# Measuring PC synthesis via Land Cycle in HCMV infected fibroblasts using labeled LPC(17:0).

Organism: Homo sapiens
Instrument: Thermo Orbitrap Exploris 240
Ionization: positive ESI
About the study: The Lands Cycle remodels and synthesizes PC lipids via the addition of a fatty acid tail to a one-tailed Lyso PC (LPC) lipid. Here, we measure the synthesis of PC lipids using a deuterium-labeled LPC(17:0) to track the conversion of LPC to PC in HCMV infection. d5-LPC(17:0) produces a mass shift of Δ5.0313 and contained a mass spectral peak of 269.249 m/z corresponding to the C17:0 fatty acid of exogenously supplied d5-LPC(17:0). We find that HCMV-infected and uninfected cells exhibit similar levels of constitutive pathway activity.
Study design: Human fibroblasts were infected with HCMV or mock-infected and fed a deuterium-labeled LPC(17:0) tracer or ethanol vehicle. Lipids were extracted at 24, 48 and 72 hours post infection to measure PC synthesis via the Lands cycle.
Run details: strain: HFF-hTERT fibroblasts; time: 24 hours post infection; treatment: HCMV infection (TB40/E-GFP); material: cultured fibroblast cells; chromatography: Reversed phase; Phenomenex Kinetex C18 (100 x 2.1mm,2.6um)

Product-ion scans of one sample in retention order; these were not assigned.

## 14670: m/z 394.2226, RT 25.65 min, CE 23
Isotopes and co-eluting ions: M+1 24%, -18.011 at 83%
194.185 1.00
219.003 0.94
123.002 0.92
126.013 0.91
289.103 0.85
90.895 0.84
103.950 0.82
149.151 0.82
94.892 0.80
88.044 0.80
67.963 0.78
223.881 0.75
220.833 0.75
97.863 0.74

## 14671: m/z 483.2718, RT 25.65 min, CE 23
209.058 1.00
316.264 0.93
137.898 0.85
320.343 0.84

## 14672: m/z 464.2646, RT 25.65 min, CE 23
166.931 1.00
261.970 0.95
174.215 0.95
82.994 0.89

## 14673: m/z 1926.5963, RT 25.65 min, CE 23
1806.471 1.00
399.827 0.98
504.104 0.98
1345.045 0.98
710.034 0.94
1704.901 0.90
872.120 0.90
242.595 0.88
246.012 0.87
616.562 0.86
218.275 0.80
203.431 0.79

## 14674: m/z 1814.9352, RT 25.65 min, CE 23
202.089 1.00
157.371 0.77
1162.091 0.69
356.115 0.65
455.949 0.63
172.274 0.61
528.902 0.58

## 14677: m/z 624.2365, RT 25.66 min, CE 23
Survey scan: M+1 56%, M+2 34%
239.095 1.00
103.005 0.72
507.302 0.71
558.346 0.70
82.965 0.70
447.181 0.70
508.660 0.66
204.804 0.64
82.117 0.62

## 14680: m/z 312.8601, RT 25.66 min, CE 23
182.902 1.00
312.860 0.49
102.999 0.21
118.048 0.16

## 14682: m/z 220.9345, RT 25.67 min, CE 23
90.977 1.00
72.061 0.23
171.991 0.19

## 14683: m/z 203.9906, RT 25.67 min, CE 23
203.991 1.00
88.979 0.15
51.570 0.14
170.409 0.14
48.405 0.14
52.614 0.14
107.649 0.14
93.144 0.14
147.444 0.13

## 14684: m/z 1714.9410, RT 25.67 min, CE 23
508.132 1.00
472.899 0.99
920.209 0.87
192.977 0.80
216.340 0.79
229.130 0.78
237.896 0.74

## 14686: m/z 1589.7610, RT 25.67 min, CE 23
378.833 1.00
1408.394 0.89
418.779 0.89
158.359 0.88
223.873 0.88
633.548 0.85
273.546 0.84
193.956 0.75

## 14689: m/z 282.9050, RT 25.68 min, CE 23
88.978 1.00
56.056 0.87
133.176 0.80
105.084 0.78
169.992 0.77

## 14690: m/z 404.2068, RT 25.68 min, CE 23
279.090 1.00
205.350 0.94
203.163 0.92
78.729 0.90
54.652 0.87
94.969 0.82
363.598 0.81
181.434 0.81
83.685 0.81
210.303 0.78

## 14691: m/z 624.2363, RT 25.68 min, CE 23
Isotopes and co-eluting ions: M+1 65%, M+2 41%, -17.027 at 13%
386.447 1.00
94.355 0.94
104.381 0.90
102.687 0.90
70.101 0.88
150.831 0.85
130.537 0.84
141.247 0.79
73.318 0.77

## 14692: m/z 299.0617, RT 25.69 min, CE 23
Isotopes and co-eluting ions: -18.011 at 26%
110.757 1.00
129.680 1.00
299.063 0.95
121.892 0.95
66.347 0.94
61.353 0.92
286.524 0.91
203.581 0.88

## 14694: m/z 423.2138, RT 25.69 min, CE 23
423.214 1.00
164.291 0.09
100.752 0.08
295.475 0.08
374.185 0.08
334.612 0.08
68.293 0.08
212.582 0.07
138.371 0.07
120.501 0.07

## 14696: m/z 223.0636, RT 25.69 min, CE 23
223.063 1.00
183.228 0.17
63.950 0.16

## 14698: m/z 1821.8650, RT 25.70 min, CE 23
192.642 1.00
312.393 0.99
694.005 0.92
655.887 0.90
171.688 0.87
271.698 0.86
406.725 0.84
271.125 0.81
353.762 0.81
428.970 0.80
282.565 0.79
345.529 0.77
248.588 0.75

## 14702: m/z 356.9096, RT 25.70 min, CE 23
351.004 1.00
56.027 0.96
176.851 0.80

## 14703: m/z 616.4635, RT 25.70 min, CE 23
183.296 1.00
143.531 1.00
182.410 0.96
348.378 0.96
159.037 0.95
85.173 0.92
121.025 0.89
115.436 0.86
72.351 0.86
118.764 0.84
152.448 0.83
112.439 0.82
154.424 0.81
268.663 0.81

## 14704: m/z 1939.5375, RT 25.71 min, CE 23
194.298 1.00
532.645 0.89
1199.092 0.88
1125.365 0.87
942.923 0.86
1022.625 0.85
727.049 0.85
1653.108 0.78
1532.874 0.78
575.126 0.77
426.702 0.73

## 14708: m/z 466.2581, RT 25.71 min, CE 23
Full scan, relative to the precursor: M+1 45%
445.190 1.00
126.827 0.96
115.101 0.95
341.092 0.91

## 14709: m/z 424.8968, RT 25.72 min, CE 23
260.975 1.00
109.995 0.86

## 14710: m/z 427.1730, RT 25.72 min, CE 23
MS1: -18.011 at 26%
427.172 1.00
213.397 0.19
255.451 0.19
300.198 0.18
224.679 0.18
95.666 0.18
163.661 0.17
80.721 0.17
80.724 0.17
354.284 0.17
125.800 0.16
65.395 0.16

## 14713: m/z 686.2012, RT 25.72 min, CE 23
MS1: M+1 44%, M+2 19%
431.087 1.00
430.089 0.49
429.089 0.47
355.069 0.35
357.068 0.31
356.070 0.27
360.029 0.24
359.027 0.24
239.095 0.23
361.025 0.23
221.084 0.23
686.201 0.13
491.055 0.10
346.257 0.09
225.044 0.09
96.020 0.09
307.147 0.09
654.728 0.08
571.379 0.08
430.833 0.08
449.077 0.08

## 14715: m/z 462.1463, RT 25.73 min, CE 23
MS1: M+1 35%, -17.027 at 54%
125.945 1.00
412.850 0.98
119.988 0.92
291.767 0.87
52.039 0.87
211.868 0.85

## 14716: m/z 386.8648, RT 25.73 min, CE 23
202.066 1.00
104.850 0.69
87.005 0.67
156.990 0.64
89.052 0.58

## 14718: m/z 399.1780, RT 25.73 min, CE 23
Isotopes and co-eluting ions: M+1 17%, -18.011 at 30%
399.178 1.00
155.835 0.03
139.827 0.03
337.389 0.02
293.272 0.02
84.920 0.02
214.032 0.02

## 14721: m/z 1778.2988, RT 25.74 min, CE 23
1161.749 1.00
1753.790 0.97
406.089 0.90
350.666 0.85
961.648 0.81
249.508 0.78
1169.474 0.78
616.120 0.76
187.811 0.71

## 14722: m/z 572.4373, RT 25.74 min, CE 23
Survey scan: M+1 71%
531.813 1.00
543.977 0.98
481.806 0.88
167.160 0.87

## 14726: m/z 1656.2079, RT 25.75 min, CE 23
202.089 1.00
1497.578 0.75
1373.498 0.68
1207.160 0.67
276.313 0.66
470.146 0.62
1085.605 0.58
174.469 0.58
194.014 0.54

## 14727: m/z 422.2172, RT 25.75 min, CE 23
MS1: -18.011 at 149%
202.089 1.00
202.066 0.78
64.992 0.59
296.018 0.52
59.089 0.52
287.924 0.50
110.842 0.47

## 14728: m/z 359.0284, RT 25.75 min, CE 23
64.020 1.00
244.970 0.98
55.919 0.86
54.032 0.83

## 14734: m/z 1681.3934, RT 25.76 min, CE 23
792.138 1.00
1523.013 0.96
1661.988 0.89
505.795 0.86
185.959 0.82
279.048 0.79

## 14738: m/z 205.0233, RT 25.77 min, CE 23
205.023 1.00
88.978 0.13

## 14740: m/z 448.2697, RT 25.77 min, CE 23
202.066 1.00
97.907 0.58
75.049 0.56
306.238 0.54
304.876 0.52
53.038 0.51

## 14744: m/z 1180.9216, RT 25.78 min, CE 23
135.008 1.00
921.595 1.00
190.153 0.92
150.085 0.85
231.178 0.82
397.900 0.80
124.866 0.77
192.162 0.74

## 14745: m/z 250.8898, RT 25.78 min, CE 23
135.081 1.00
228.994 0.86

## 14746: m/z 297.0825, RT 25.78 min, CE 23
55.064 1.00
173.989 0.98
190.884 0.93
113.061 0.92

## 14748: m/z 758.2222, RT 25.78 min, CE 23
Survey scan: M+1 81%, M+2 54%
299.062 1.00
429.088 0.57
503.107 0.44
415.037 0.44
355.070 0.39
359.028 0.34
281.051 0.28
239.095 0.23
221.085 0.17
225.043 0.11
758.223 0.11
149.045 0.10
295.104 0.08
341.018 0.08
299.082 0.08
167.056 0.07
88.978 0.06
369.122 0.05
80.948 0.05
148.088 0.05
223.065 0.05
262.043 0.05
511.448 0.04
416.036 0.04
362.979 0.04
316.813 0.04
361.374 0.04
619.915 0.04

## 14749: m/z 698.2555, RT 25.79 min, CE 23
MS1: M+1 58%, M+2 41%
239.096 1.00
295.103 0.82
369.122 0.73
202.066 0.65
553.303 0.48
609.321 0.44
386.798 0.44
107.966 0.43

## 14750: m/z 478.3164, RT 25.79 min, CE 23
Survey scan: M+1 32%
201.071 1.00
68.092 0.99
355.651 0.97
74.007 0.86

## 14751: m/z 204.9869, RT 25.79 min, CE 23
204.987 1.00
88.978 0.16
52.024 0.10
49.999 0.10

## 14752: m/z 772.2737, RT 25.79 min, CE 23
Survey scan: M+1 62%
665.907 1.00
180.921 0.85
108.967 0.82
459.020 0.81

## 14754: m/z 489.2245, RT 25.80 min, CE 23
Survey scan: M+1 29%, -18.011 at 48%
489.225 1.00
418.995 0.12
342.836 0.07
56.896 0.07
328.263 0.07
203.062 0.07
385.903 0.07
380.254 0.07
88.046 0.06
214.126 0.06
77.960 0.06
389.168 0.06

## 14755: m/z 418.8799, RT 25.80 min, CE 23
96.854 1.00
258.760 0.92
360.190 0.91
171.979 0.89
97.096 0.87
103.963 0.83
103.858 0.80
278.333 0.80
369.207 0.80

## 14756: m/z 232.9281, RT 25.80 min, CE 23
222.075 1.00
79.004 0.87
158.190 0.86
230.923 0.82

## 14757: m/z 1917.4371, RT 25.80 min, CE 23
1284.181 1.00
599.342 0.97
1836.014 0.95
162.071 0.93
1251.302 0.88
384.263 0.84
1382.306 0.83
173.373 0.83
282.355 0.79
195.014 0.73
216.359 0.72

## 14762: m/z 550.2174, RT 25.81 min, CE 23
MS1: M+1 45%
290.326 1.00
442.409 0.97
258.245 0.95
465.730 0.93
432.463 0.87
274.127 0.84
489.008 0.82

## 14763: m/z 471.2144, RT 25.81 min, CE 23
471.213 1.00
218.146 0.20
83.029 0.20
93.013 0.20
173.201 0.18
147.096 0.17

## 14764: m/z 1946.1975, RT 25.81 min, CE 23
167.330 1.00
227.500 0.97
158.331 0.93
329.867 0.93
240.189 0.84
255.431 0.82
178.410 0.80
